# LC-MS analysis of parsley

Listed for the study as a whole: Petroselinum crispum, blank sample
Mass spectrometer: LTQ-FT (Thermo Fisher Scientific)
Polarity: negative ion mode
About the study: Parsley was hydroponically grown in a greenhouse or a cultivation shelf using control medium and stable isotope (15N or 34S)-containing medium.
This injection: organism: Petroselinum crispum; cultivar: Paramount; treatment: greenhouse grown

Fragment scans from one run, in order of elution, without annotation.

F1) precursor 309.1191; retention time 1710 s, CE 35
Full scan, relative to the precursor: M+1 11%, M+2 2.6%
(100.997, 49)
(113.104, 92)
(119.009, 97)
(143.128, 33)
(145.082, 74)
(146.103, 214)
(147.091, 44)
(161.177, 26)
(178.952, 323)
(181.157, 36)
(217.112, 250)
(219.043, 28)
(224.966, 125)
(237.120, 34)
(243.122, 60)
(245.230, 143)
(263.182, 999)
(265.172, 61)
(281.091, 34)
(291.145, 29)

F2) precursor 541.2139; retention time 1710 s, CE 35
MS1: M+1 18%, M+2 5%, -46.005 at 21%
(423.302, 21)
(495.211, 999)
(497.242, 38)
(522.236, 22)
(523.314, 23)

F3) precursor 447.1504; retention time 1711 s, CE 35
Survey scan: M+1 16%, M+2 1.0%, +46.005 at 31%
(293.193, 253)
(294.189, 245)
(354.181, 37)
(429.487, 76)
(430.245, 999)

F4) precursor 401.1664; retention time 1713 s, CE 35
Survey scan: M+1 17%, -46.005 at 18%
(265.173, 392)
(324.985, 275)
(355.219, 999)
(383.176, 32)

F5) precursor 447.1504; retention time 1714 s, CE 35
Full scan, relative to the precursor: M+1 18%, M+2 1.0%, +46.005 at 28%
(233.009, 21)
(293.151, 460)
(353.244, 47)
(429.128, 999)

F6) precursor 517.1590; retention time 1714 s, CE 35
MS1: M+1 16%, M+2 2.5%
(305.213, 38)
(307.284, 30)
(323.220, 207)
(419.081, 32)
(437.363, 32)
(457.280, 21)
(463.120, 23)
(481.194, 78)
(499.149, 999)

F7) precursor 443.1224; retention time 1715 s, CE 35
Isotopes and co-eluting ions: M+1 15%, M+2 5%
(156.994, 32)
(174.883, 24)
(233.116, 21)
(251.056, 121)
(383.155, 31)
(407.252, 38)
(425.246, 999)

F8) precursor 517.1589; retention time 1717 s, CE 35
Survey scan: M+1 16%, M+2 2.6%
(305.139, 35)
(307.237, 22)
(323.070, 194)
(419.236, 42)
(437.253, 27)
(457.264, 30)
(463.165, 24)
(481.151, 96)
(499.146, 999)

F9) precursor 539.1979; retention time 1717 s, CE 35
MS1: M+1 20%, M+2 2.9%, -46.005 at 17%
(493.275, 999)
(494.987, 26)
(521.244, 35)

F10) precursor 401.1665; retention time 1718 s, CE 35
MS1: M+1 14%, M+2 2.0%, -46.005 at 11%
(209.155, 26)
(239.160, 23)
(265.161, 250)
(324.901, 162)
(355.231, 999)
(383.101, 24)

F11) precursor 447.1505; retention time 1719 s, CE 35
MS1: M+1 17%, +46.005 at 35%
(233.082, 27)
(293.109, 497)
(353.222, 37)
(429.101, 999)

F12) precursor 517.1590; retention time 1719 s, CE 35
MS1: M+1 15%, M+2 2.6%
(305.194, 30)
(307.066, 22)
(323.221, 203)
(419.253, 43)
(437.282, 34)
(457.308, 22)
(481.216, 90)
(499.184, 999)
